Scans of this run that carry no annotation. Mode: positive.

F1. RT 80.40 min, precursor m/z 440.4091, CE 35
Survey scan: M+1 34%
"340.3525","100";
"283.2891","26";
"300.3698","10";
"384.3463","5";
"422.2883","3"

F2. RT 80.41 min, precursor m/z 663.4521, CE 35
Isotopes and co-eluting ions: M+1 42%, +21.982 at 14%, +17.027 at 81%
"608.4276","100";
"607.3948","80";
"551.3074","46";
"552.3616","35";
"495.3196","6";
"496.4049","4";
"645.9334","3"

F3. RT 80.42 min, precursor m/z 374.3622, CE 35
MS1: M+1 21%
"356.4322","100";
"338.3842","9";
"122.1128","8";
"294.3371","4";
"117.9559","3"

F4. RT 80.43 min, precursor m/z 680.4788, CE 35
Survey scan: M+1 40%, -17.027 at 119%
"662.5089","100";
"644.9536","29";
"663.6386","26";
"661.8177","26";
"339.3137","24";
"670.6036","20";
"633.7867","18";
"657.8454","18";
"664.6407","17";
"639.8706","11";
"552.8533","11";
"634.4284","9";
"615.9669","9";
"537.4074","9";
"666.5572","9";
"565.7589","8";
"409.0310","8";
"632.5306","8";
"395.3279","7";
"579.3787","6";
"307.0270","6";
"466.6973","6";
"619.7330","6";
"656.4084","6";
"571.9777","6";
"596.9014","5";
"561.3986","5";
"487.5173","5"

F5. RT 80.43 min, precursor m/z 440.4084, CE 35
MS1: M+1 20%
"340.3918","100";
"283.3181","25";
"300.2267","10";
"384.1845","6";
"422.2291","4"

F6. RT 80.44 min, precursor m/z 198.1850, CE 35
"82.9480","100";
"97.0831","85";
"107.0507","59";
"121.0824","59";
"81.0234","44";
"95.0032","44";
"92.9421","43";
"69.0010","39";
"111.0672","30";
"78.9280","26";
"114.1032","26";
"72.0266","19";
"109.1080","17";
"156.9433","16";
"180.1977","16";
"67.0784","16";
"86.0636","14";
"181.1331","13";
"156.1272","13";
"125.1191","10";
"84.9637","10";
"139.1607","10";
"142.0666","10";
"90.9233","6";
"97.9693","4";
"105.0100","3";
"137.0245","3"

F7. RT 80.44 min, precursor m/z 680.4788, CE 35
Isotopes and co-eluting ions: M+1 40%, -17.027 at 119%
"663.1762","100";
"461.5037","20";
"398.0269","20";
"645.2195","18";
"625.9578","18";
"636.9623","17";
"621.5311","17";
"634.8461","16";
"577.9338","15";
"467.4044","15";
"653.1077","14";
"673.4114","13";
"541.2937","12";
"258.9818","12";
"649.6302","11";
"377.4649","11";
"451.4832","10";
"611.6579","10";
"672.4688","9";
"355.3641","9";
"506.3955","8";
"247.3018","8";
"351.2136","7";
"637.8519","7";
"623.0090","7";
"635.6323","7";
"513.2327","7";
"475.4217","7"

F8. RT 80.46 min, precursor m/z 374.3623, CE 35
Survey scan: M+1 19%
"356.4132","100";
"122.0970","9";
"330.3755","3"

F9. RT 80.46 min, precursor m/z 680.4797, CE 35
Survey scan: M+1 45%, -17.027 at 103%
"662.5491","100";
"661.6552","85";
"481.4239","37";
"468.2204","30";
"353.0978","25";
"370.4537","24";
"441.1925","24";
"635.4147","23";
"615.4387","22";
"411.0696","22";
"569.9799","21";
"647.8677","21";
"524.4053","21";
"254.1631","18";
"622.6965","17";
"653.5231","16";
"652.8766","16";
"623.5700","16";
"539.5598","15";
"566.8232","15";
"386.8876","14";
"466.1808","13";
"272.2877","13";
"564.4127","12";
"389.6881","12";
"508.6765","12";
"666.4135","11";
"427.2706","10"

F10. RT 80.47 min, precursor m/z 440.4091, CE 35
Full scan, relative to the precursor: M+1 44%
"283.3029","100";
"300.2741","56";
"384.3326","25";
"422.2536","19";
"430.9848","9";
"399.2562","8";
"394.0887","8";
"423.3705","5";
"404.4974","4";
"370.7061","4";
"383.4195","3";
"195.0544","3"

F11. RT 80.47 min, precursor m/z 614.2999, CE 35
"596.3691","100";
"595.3463","44";
"567.5824","24";
"518.1641","22";
"513.6169","22";
"237.2708","19";
"525.6230","18";
"369.1835","17";
"554.9232","17";
"285.3564","16";
"597.6806","15";
"496.0859","14";
"315.6736","13";
"537.8461","13";
"553.3942","12";
"533.7397","12";
"601.1086","12";
"605.7241","11";
"529.5482","11";
"561.5350","10";
"583.3242","10";
"500.1043","10";
"508.5018","9";
"365.2809","9";
"605.0477","9";
"374.3228","9";
"314.9758","9";
"564.8801","8"

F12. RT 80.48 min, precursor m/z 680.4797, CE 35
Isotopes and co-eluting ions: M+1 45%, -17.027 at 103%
"663.3959","100";
"640.2388","33";
"662.5665","32";
"619.2119","22";
"671.7995","17";
"672.6012","17";
"333.2767","16";
"413.0150","15";
"480.2634","15";
"441.3199","14";
"481.7065","14";
"577.8968","13";
"655.1374","11";
"625.7717","11";
"621.9615","10";
"399.6996","9";
"551.3355","9";
"377.3331","9";
"645.3043","9";
"565.2635","9";
"648.1950","8";
"629.8610","8";
"451.2765","7";
"567.4026","7";
"569.5060","7";
"623.6326","7";
"470.3610","7";
"667.6328","7"

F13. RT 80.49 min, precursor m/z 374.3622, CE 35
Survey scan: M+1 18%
"326.3839","100";
"356.4142","45";
"338.4203","6";
"122.0387","5"

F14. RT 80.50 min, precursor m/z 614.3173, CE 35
"595.5964","100";
"596.4984","91";
"567.8401","36";
"568.6022","35";
"324.1694","26";
"301.2913","24";
"366.0289","18";
"569.6091","18";
"597.5137","17";
"554.2090","17";
"525.3597","17";
"579.1467","16";
"555.4500","16";
"337.2840","12";
"584.5171","12";
"592.0333","10";
"551.2247","10";
"425.3090","10";
"521.1248","10";
"578.5035","9";
"577.9017","9";
"537.9733","9";
"571.6036","9";
"341.1301","9";
"472.4741","8";
"243.0789","8";
"512.2387","8";
"550.4449","8"

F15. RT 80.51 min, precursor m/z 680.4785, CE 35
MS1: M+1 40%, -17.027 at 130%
"645.3830","100";
"663.2647","99";
"640.3353","58";
"565.5718","47";
"661.9792","41";
"521.1298","36";
"616.9877","36";
"437.3436","32";
"621.5925","31";
"657.0872","29";
"473.3828","26";
"516.7823","24";
"327.0187","23";
"393.3769","22";
"591.0840","19";
"296.1689","18";
"593.6276","18";
"585.2596","18";
"390.7071","18";
"273.2025","17";
"587.0858","16";
"507.4553","16";
"335.1306","16";
"578.8174","15";
"646.5989","15";
"354.3674","14";
"279.0402","13";
"413.3770","12"

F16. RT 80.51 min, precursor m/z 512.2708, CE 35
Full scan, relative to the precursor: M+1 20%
"494.3381","100";
"503.4208","88";
"451.2242","61";
"495.2899","54";
"493.2349","52";
"476.3868","40";
"423.4241","33";
"467.5004","32";
"453.4720","28";
"504.1550","28";
"427.2891","25";
"449.2247","25";
"498.5374","21";
"438.7426","21";
"432.8616","20";
"465.0549","20";
"285.0919","16";
"424.3809","14";
"419.7659","14";
"328.3675","14";
"452.3898","13";
"333.3208","13";
"164.9434","13";
"257.2527","12";
"412.3925","11";
"194.8632","11";
"275.1398","10";
"465.9880","10"

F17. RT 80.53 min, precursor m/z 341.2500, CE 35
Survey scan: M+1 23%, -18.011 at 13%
"324.2969","100";
"323.2668","77";
"247.2487","4";
"134.9886","4";
"121.0147","4";
"248.2931","3"

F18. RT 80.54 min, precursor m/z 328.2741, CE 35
"310.3215","100";
"282.2515","7";
"228.2123","6";
"250.2699","5";
"287.0416","5";
"319.2524","4";
"129.1052","4";
"213.0907","3";
"311.2818","3"

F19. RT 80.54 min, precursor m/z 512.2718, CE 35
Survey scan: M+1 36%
"494.3640","100";
"466.1815","48";
"282.0228","23";
"398.1036","20";
"336.8217","20";
"219.1125","19";
"370.3803","18";
"495.3947","17";
"454.1052","17";
"493.4415","17";
"355.3123","16";
"408.3579","16";
"480.8649","16";
"497.5340","15";
"474.1055","14";
"475.0783","14";
"435.2514","14";
"427.4653","13";
"349.1550","12";
"498.2580","11";
"503.8503","11";
"338.8383","10";
"287.0099","10";
"476.0715","10";
"338.0554","9";
"466.9736","9";
"479.7339","9";
"484.3571","9"

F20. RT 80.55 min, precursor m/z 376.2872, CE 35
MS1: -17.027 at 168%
"341.2340","100";
"328.3545","85";
"335.0355","61";
"122.0437","59";
"359.4313","56";
"313.3350","43";
"355.1506","27";
"241.2822","24";
"331.3358","19";
"332.3209","19";
"330.1609","17";
"295.3229","17";
"352.9124","14";
"289.0823","13";
"235.1109","12";
"173.1147","10";
"339.2619","10";
"221.2050","9";
"314.3879","8";
"360.3144","8";
"333.8672","8";
"183.1077","7";
"348.2127","7";
"319.1937","7";
"233.2752","7";
"356.3711","6";
"257.2468","6";
"212.1304","6"

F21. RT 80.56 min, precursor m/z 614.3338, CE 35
"596.5620","100";
"595.6668","82";
"597.4393","35";
"568.0464","33";
"424.2584","32";
"604.9255","26";
"395.3960","25";
"586.7253","23";
"582.0125","23";
"582.9034","21";
"553.2595","19";
"578.3091","18";
"505.1440","17";
"454.0497","17";
"524.0050","16";
"455.2959","13";
"472.7010","13";
"572.6736","13";
"366.9665","13";
"584.3318","13";
"467.4363","12";
"579.5892","11";
"265.2497","10";
"412.1687","9";
"542.3193","9";
"591.3242","9";
"606.0100","9";
"442.5436","8"

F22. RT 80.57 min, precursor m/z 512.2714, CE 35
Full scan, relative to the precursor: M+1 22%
"502.6721","100";
"338.7217","75";
"470.5232","65";
"440.8917","56";
"453.2123","54";
"469.1469","42";
"365.9301","41";
"495.2922","40";
"466.0723","40";
"403.2289","38";
"234.9198","37";
"253.0765","36";
"326.3724","36";
"345.1152","35";
"451.7416","32";
"493.7951","32";
"337.3618","31";
"437.3943","28";
"419.1130","27";
"488.3829","24";
"383.0809","24";
"476.9890","23";
"307.3031","21";
"456.4148","21";
"292.9795","20";
"425.0342","18";
"428.3875","16";
"257.0906","16"

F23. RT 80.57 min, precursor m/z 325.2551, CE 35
"269.1770","100";
"307.2715","30";
"268.1741","26";
"247.1800","8"

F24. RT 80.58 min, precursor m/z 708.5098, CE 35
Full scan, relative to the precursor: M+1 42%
"663.4528","100";
"652.7452","6";
"607.4020","5";
"690.8615","4";
"690.2378","4"

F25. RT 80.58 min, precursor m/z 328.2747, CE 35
"310.2301","100";
"309.2594","15";
"250.1909","7";
"249.1738","5";
"214.1373","5";
"282.3271","5";
"228.2363","4";
"292.3554","4";
"129.9712","3";
"252.1468","3";
"287.1830","3"

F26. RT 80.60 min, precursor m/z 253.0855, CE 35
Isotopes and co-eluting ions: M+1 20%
"151.0877","100";
"235.1732","19";
"225.2101","12";
"197.0998","11";
"209.1931","11";
"238.2903","10";
"211.0307","8";
"179.0483","6";
"217.1276","6";
"128.9818","6";
"191.2062","5";
"175.0257","4";
"164.9188","4";
"152.0436","4";
"135.1109","4";
"161.1289","4";
"185.2081","4";
"102.9293","3";
"108.9419","3";
"94.9144","3";
"169.0475","3"

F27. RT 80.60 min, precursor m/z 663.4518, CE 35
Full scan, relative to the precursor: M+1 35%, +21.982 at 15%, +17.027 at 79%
"607.4588","100";
"551.3478","54";
"495.3470","5"

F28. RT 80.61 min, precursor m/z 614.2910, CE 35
"596.2708","100";
"567.5121","37";
"595.4397","36";
"568.5233","34";
"375.3831","30";
"532.7501","29";
"242.0612","29";
"581.5884","28";
"539.4973","26";
"395.4751","26";
"592.7050","25";
"551.5953","24";
"479.5821","22";
"237.1075","22";
"252.9446","21";
"483.2292","21";
"586.5887","18";
"445.3453","17";
"365.1561","17";
"597.2018","16";
"552.3010","16";
"545.5799","16";
"397.4606","16";
"478.2588","15";
"537.8224","14";
"604.9012","14";
"572.5472","14";
"472.7703","13"

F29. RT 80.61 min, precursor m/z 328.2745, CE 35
"310.2668","100";
"309.2072","20";
"250.2413","6";
"282.2269","5";
"128.9350","4";
"228.2141","4";
"287.0572","4";
"214.1073","3";
"249.1876","3";
"155.0533","3"

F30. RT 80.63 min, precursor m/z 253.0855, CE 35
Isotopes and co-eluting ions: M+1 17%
"150.9730","100";
"235.1716","28";
"238.0774","18";
"225.1497","13";
"129.0941","12";
"197.0658","8";
"141.1813","8";
"191.2422","6";
"223.2707","5";
"151.9731","5";
"123.1287","5";
"121.0406","4";
"118.9831","4";
"195.0796","4";
"172.9406","4";
"171.1879","4";
"178.8294","4";
"226.1042","3";
"169.2076","3";
"105.1441","3";
"224.1463","3";
"244.7401","3"

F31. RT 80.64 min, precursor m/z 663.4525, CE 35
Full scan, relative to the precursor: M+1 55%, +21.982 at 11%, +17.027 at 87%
"607.5072","100";
"551.3055","60";
"606.8796","6";
"495.2923","6"

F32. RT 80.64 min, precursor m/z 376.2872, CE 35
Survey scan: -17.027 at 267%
"358.2422","100";
"357.3331","67";
"341.3049","60";
"359.2203","36";
"334.9776","25";
"151.1911","17";
"331.0601","17";
"367.7164","17";
"364.2711","15";
"319.1555","15";
"193.0753","14";
"338.9484","13";
"225.1193","13";
"314.3928","12";
"217.1553","12";
"313.3315","10";
"318.2857","9";
"356.3212","8";
"289.0117","8";
"199.2359","8";
"349.3352","8";
"312.3499","8";
"276.9807","6";
"262.9353","5";
"123.0030","5";
"183.2284","5";
"301.7568","5";
"350.2759","5"

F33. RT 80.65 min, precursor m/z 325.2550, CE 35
"269.2301","100";
"268.1879","32";
"307.2690","25";
"247.1466","10";
"171.0031","4";
"185.0252","3"

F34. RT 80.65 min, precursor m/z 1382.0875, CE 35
"1363.7026","100";
"1346.7515","73";
"1238.0259","69";
"1353.9443","66";
"1335.3926","56";
"1111.9500","24"

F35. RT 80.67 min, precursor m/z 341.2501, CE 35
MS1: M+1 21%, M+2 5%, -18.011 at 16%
"323.2353","100";
"247.3137","4";
"135.1068","3"

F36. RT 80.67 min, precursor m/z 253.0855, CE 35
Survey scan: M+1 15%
"151.0292","100";
"235.0398","27";
"238.1148","25";
"225.1211","21";
"211.1514","14";
"197.1028","11";
"195.1767","8";
"128.9961","8";
"185.1777","8";
"169.0364","7";
"193.0703","6";
"179.1015","6";
"191.1528","6";
"211.9996","6";
"243.2360","6";
"167.1193","5";
"174.8923","4";
"209.2040","4";
"217.2222","4";
"122.9549","4";
"176.7884","4";
"232.2623","3";
"207.0743","3";
"229.9739","3"

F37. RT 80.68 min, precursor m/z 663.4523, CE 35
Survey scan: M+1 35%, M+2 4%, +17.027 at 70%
"607.4048","100";
"551.3831","55";
"495.4380","6"

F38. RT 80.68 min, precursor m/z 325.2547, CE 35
"269.2001","100";
"307.2826","29";
"268.0956","26";
"247.2761","8";
"212.1309","3"

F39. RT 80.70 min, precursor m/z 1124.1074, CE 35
"736.3007","100";
"991.2450","88";
"1109.2477","85";
"695.4816","76";
"1086.7993","69";
"778.0027","52";
"1084.4045","50";
"1106.1162","45";
"890.9191","44";
"879.3645","27";
"666.9315","27";
"745.0370","22";
"1016.2283","18";
"1069.7509","13"

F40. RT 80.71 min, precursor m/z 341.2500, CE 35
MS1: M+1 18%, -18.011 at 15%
"323.2519","100";
"247.2795","5";
"135.0338","4";
"120.9794","3"

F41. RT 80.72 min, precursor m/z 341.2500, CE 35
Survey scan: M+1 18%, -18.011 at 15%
"325.2989","100";
"307.3083","5";
"314.3406","3"

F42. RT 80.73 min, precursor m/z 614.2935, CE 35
"595.5237","100";
"596.5198","41";
"567.7008","25";
"571.9993","21";
"597.4263","19";
"396.1830","18";
"568.5441","17";
"569.4553","14";
"550.3080","13";
"398.7870","12";
"360.9048","12";
"316.9858","12";
"474.8638","11";
"443.4232","11";
"591.1808","11";
"539.0059","10";
"332.2219","10";
"367.3917","9";
"277.2274","9";
"552.9365","9";
"493.5204","9";
"463.1398","9";
"479.9824","9";
"562.0977","8";
"513.4840","7";
"238.0801","7";
"482.2535","6";
"331.2319","6"

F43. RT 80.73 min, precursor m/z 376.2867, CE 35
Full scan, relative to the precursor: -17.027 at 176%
"357.4120","100";
"334.8274","53";
"359.2545","51";
"340.1667","33";
"331.8778","31";
"341.2386","31";
"366.8245","31";
"344.0555","24";
"332.7584","18";
"301.1312","16";
"296.0870","15";
"328.1870","14";
"281.3106","13";
"326.3391","10";
"323.1131","10";
"318.1178","10";
"253.0849","8";
"348.8786","8";
"373.1097","8";
"330.7027","8";
"344.8884","7";
"191.1645","7";
"356.4274","7";
"360.0990","6";
"249.9757","6";
"241.0905","6";
"350.9979","5";
"335.9509","5"

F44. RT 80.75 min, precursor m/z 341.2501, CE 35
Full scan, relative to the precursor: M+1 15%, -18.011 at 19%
"323.2741","100";
"247.2834","5";
"135.0930","4";
"305.1542","3";
"121.0845","3"

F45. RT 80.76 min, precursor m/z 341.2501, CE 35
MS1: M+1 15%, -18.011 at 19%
"325.3016","100";
"324.2485","20";
"307.3396","7"

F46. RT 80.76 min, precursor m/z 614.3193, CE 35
"595.6102","100";
"596.2473","73";
"597.2390","69";
"578.7680","45";
"572.6755","44";
"585.7321","41";
"569.1288","39";
"425.0577","38";
"604.9807","38";
"395.4460","30";
"367.2151","23";
"550.3260","19";
"597.8718","17";
"577.7018","15";
"590.6672","14";
"498.2322","14";
"321.1772","13";
"405.4875","12";
"447.4333","12";
"347.3942","12";
"505.3705","12";
"277.0290","12";
"573.6226","12";
"567.9081","11";
"281.7985","11";
"378.4268","11";
"557.4977","11";
"583.0538","10"

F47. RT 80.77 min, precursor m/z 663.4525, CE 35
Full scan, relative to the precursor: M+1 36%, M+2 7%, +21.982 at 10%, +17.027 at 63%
"608.4988","100";
"607.3596","88";
"551.3246","48";
"552.4071","45";
"495.3284","9";
"496.4126","8"

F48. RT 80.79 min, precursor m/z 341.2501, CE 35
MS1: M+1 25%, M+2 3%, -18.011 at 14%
"325.2852","100";
"307.2287","6";
"314.3511","3"

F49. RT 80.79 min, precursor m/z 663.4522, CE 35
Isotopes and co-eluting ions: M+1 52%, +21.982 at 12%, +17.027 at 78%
"608.3658","100";
"607.3778","70";
"552.3467","43";
"551.3137","32";
"495.3359","4";
"646.2314","4"

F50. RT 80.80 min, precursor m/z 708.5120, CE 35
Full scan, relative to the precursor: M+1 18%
"663.4532","100";
"607.4105","20"

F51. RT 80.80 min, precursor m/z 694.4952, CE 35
"663.3728","100";
"676.3253","5";
"607.3029","4";
"677.2757","3"

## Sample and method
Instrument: LTQ-FT (Thermo Fisher Scientific)
Run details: blank injection
Project: LC-MS analysis of parsley
Accession: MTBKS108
